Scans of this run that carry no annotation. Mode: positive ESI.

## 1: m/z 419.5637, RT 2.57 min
data = [(86.0622, 4), (120.0336, 8), (127.0378, 8), (133.0083, 8), (155.0212, 25), (183.0779, 13), (213.0040, 14), (217.0491, 24), (218.0507, 4), (230.0240, 100), (231.0265, 11), (245.0332, 12), (252.0370, 8), (337.0928, 36), (338.0974, 6), (365.0767, 30), (366.0797, 5), (399.0478, 12)]

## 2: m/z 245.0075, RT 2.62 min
data = [(98.0123, 10), (99.0155, 2), (103.0051, 5), (115.0344, 2), (119.9863, 2), (120.0211, 52), (121.0225, 4), (126.0153, 2), (130.9817, 3), (153.9946, 12), (159.0116, 2), (172.0269, 3), (201.9836, 2), (204.0186, 2), (217.0251, 11), (218.0269, 2), (230.0125, 2), (245.0086, 100)]

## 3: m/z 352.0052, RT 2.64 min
data = [(85.0267, 2), (118.9820, 3), (136.0010, 100), (137.0026, 5), (217.0108, 19), (352.0052, 10)]

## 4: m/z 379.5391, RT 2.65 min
data = [(84.0061, 25), (86.0580, 14), (102.0091, 45), (118.0336, 100), (120.0276, 42), (141.0403, 14), (143.0539, 71), (171.0367, 39), (183.0313, 19), (199.0197, 32), (217.0377, 86), (218.0398, 14), (227.0021, 51), (229.0160, 28), (245.0197, 86), (268.0471, 47), (326.0252, 20), (344.0297, 77)]

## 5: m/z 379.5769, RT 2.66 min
data = [(84.0154, 21), (86.0658, 23), (102.0184, 42), (116.0309, 17), (118.0455, 100), (120.0396, 34), (143.0686, 71), (171.0557, 46), (183.0487, 16), (199.0385, 28), (217.0587, 66), (227.0251, 51), (229.0392, 27), (244.0446, 23), (245.0434, 72), (268.0731, 44), (326.0570, 22), (344.0637, 65)]

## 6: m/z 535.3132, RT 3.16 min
data = [(86.0987, 8), (152.1072, 8), (180.1015, 63), (181.1029, 10), (182.1187, 22), (194.1179, 19), (195.1205, 7), (196.1691, 8), (215.1387, 5), (229.1557, 5), (237.1985, 10), (265.1912, 40), (266.1890, 6), (281.1082, 6), (293.1853, 100), (294.1909, 19), (321.1841, 22), (535.3110, 11)]

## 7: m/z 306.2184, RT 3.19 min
data = [(134.0362, 3), (137.0703, 33), (138.0719, 3), (153.1392, 4), (165.1154, 4), (165.1410, 12), (166.1463, 6), (181.1210, 4), (188.0699, 3), (193.1292, 7), (194.1371, 4), (197.1297, 3), (202.0974, 3), (250.2247, 3), (278.2206, 15), (284.1378, 6), (304.1382, 4), (306.2184, 100)]

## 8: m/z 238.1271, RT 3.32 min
data = [(86.1002, 11), (94.0622, 4), (140.0540, 12), (154.1267, 11), (164.0522, 7), (178.0663, 12), (179.1086, 11), (179.1411, 8), (180.0862, 8), (185.0906, 8), (189.0809, 12), (190.0705, 9), (204.0807, 9), (207.0966, 8), (209.1846, 9), (210.0059, 10), (212.1967, 7), (238.1265, 100)]

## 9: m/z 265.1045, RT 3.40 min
data = [(95.0867, 6), (101.0073, 7), (108.9289, 5), (109.1278, 5), (110.0585, 4), (111.0402, 5), (120.0778, 5), (166.0978, 5), (193.0853, 8), (195.0921, 4), (208.1687, 35), (208.2254, 5), (222.1753, 6), (244.1636, 7), (250.1163, 7), (265.1032, 100)]

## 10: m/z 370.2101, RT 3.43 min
data = [(86.0971, 16), (123.1192, 13), (160.0502, 11), (178.0610, 40), (178.1199, 10), (179.0706, 12), (183.1464, 17), (188.0495, 17), (206.0558, 28), (208.1771, 9), (211.1445, 13), (229.1528, 80), (269.1378, 13), (269.1740, 10), (273.1342, 100), (274.1389, 29), (301.1249, 54), (354.1518, 9)]

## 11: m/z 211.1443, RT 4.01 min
data = [(84.9590, 4), (86.0958, 18), (97.0617, 3), (98.0579, 15), (109.0255, 5), (109.0993, 3), (114.0896, 7), (123.1194, 4), (125.0704, 4), (125.9928, 3), (136.0993, 4), (153.0695, 3), (154.0747, 4), (183.1454, 10), (194.1144, 3), (195.1152, 4), (197.0621, 3), (211.1456, 100)]

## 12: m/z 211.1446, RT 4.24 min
data = [(84.9602, 11), (86.0983, 13), (98.0585, 9), (137.0713, 4), (141.1030, 3), (143.9951, 2), (146.0336, 3), (151.0854, 4), (152.0519, 3), (153.0674, 3), (154.0629, 4), (155.1584, 4), (162.1047, 4), (183.1598, 3), (197.1307, 2), (204.9059, 3), (205.0019, 3), (211.1459, 100)]

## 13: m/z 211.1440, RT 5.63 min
data = [(81.0690, 4), (86.0957, 13), (87.0941, 3), (98.0585, 9), (99.0663, 4), (113.0615, 3), (114.0896, 5), (138.1287, 11), (154.0707, 4), (155.0735, 11), (156.0757, 4), (172.9596, 4), (183.1595, 4), (185.0662, 2), (185.1066, 5), (211.1461, 100)]

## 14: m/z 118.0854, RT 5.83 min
data = [(76.9378, 13), (78.9826, 11), (95.0079, 14), (118.0843, 100)]

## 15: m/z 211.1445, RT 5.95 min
data = [(84.9606, 3), (86.0979, 11), (87.0960, 3), (135.0868, 5), (140.1397, 5), (153.0732, 3), (154.0570, 2), (155.0952, 3), (155.1462, 4), (156.1329, 5), (183.1475, 10), (211.1417, 100)]

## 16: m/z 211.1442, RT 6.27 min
data = [(85.0642, 2), (86.0946, 15), (87.0998, 5), (98.0541, 2), (114.0896, 6), (138.0589, 2), (139.9922, 2), (151.0861, 3), (154.0668, 3), (155.0838, 2), (155.1531, 3), (166.1269, 2), (183.1523, 2), (184.1523, 2), (196.0509, 2), (196.9719, 3), (204.9655, 2), (211.1460, 100)]

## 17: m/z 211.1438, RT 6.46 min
data = [(86.0962, 10), (87.0901, 5), (88.0201, 7), (97.0644, 6), (98.0623, 8), (113.0716, 4), (138.1301, 9), (140.0452, 6), (140.1423, 4), (150.0221, 5), (154.0697, 4), (156.1554, 5), (164.0678, 3), (166.1183, 4), (183.1491, 8), (189.0638, 5), (195.0871, 6), (211.1458, 100)]

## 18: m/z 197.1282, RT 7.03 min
data = [(98.0565, 12), (115.9226, 8), (120.0797, 8), (124.1085, 14), (153.1408, 13), (156.1351, 8), (169.1153, 15), (174.9734, 8), (178.1317, 8), (197.1305, 100)]

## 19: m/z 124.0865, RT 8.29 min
data = [(83.0606, 2), (124.0870, 100)]

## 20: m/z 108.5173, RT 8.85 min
data = [(81.0413, 63), (99.5104, 100)]

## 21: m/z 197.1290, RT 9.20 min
data = [(89.9360, 10), (98.0596, 24), (100.0730, 4), (124.1057, 5), (126.0672, 9), (137.0695, 9), (154.0797, 12), (167.1205, 8), (169.1333, 10), (197.1254, 100)]

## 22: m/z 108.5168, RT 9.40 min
data = [(95.4355, 32), (98.5106, 81), (106.0180, 100)]

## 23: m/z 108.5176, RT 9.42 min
data = [(98.5126, 59), (99.5115, 100)]

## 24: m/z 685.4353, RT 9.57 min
data = [(105.0756, 1), (120.0805, 1), (179.1036, 1), (253.0517, 1), (311.2957, 1), (319.2954, 1), (332.0950, 1), (353.1658, 1), (360.1262, 1), (412.9735, 1), (461.3792, 1), (565.5540, 1), (642.9925, 1), (648.9563, 1), (664.4509, 1), (665.4641, 1), (670.7834, 1), (685.4341, 100)]

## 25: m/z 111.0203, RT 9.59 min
data = [(78.9985, 49), (88.0047, 99), (89.0035, 14), (97.0113, 100), (98.0058, 35), (101.0136, 12), (105.9923, 14), (106.0131, 14)]

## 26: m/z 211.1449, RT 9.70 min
data = [(98.0591, 6), (111.0568, 7), (114.0827, 12), (127.1309, 8), (129.0296, 7), (130.9621, 11), (135.1393, 12), (151.1404, 8), (153.0482, 7), (170.0859, 9), (171.0923, 7), (183.1497, 9), (185.1667, 9), (211.1413, 100)]

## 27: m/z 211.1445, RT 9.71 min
data = [(86.0985, 26), (98.0582, 9), (109.0787, 9), (110.1015, 15), (127.0604, 7), (128.0820, 7), (136.0742, 8), (150.1289, 10), (157.0728, 7), (166.1020, 10), (177.0954, 9), (183.0584, 5), (183.1512, 17), (198.0894, 6), (208.1339, 10), (211.1464, 100)]

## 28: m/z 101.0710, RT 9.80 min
data = [(88.9979, 11), (101.0721, 100)]

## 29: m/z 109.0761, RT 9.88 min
data = [(88.0021, 10), (106.0117, 8), (109.0775, 100)]

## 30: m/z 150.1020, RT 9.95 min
data = [(80.9468, 21), (92.0464, 7), (106.0708, 8), (109.0803, 8), (116.9724, 9), (117.0562, 11), (118.9692, 8), (119.1306, 7), (122.0948, 9), (132.0809, 6), (133.0755, 7), (134.0503, 11), (134.9507, 7), (147.0932, 9), (150.1042, 100)]

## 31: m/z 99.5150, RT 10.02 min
data = [(78.0077, 4), (79.0013, 30), (79.9995, 15), (80.9766, 3), (83.9982, 7), (87.0064, 17), (88.0071, 100), (89.0063, 38), (89.9951, 3), (90.9501, 3), (92.9881, 3), (94.0029, 3), (96.0105, 20), (96.8758, 2), (97.0121, 89), (98.0057, 14)]

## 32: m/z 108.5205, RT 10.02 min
data = [(78.0013, 11), (79.0023, 3), (82.9996, 4), (83.9982, 4), (86.0101, 3), (87.0065, 100), (88.0064, 6), (89.0038, 2), (90.9915, 3), (95.0129, 2), (96.0123, 34), (97.0137, 9), (97.9560, 2), (98.0146, 4), (105.0156, 2), (106.0167, 2)]

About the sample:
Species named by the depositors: Homo sapiens
Mass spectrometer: maXis
Study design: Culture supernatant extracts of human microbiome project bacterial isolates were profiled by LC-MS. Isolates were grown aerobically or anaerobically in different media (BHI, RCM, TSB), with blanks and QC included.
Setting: anaerobic
Material: culture supernatant
Extract: SPE, 100% methanol elution
Medium: tryptic soy broth
Method: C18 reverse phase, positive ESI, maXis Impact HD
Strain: Bacteroides dorei CL03T12C01
Dataset: HMP cultures full set
MassIVE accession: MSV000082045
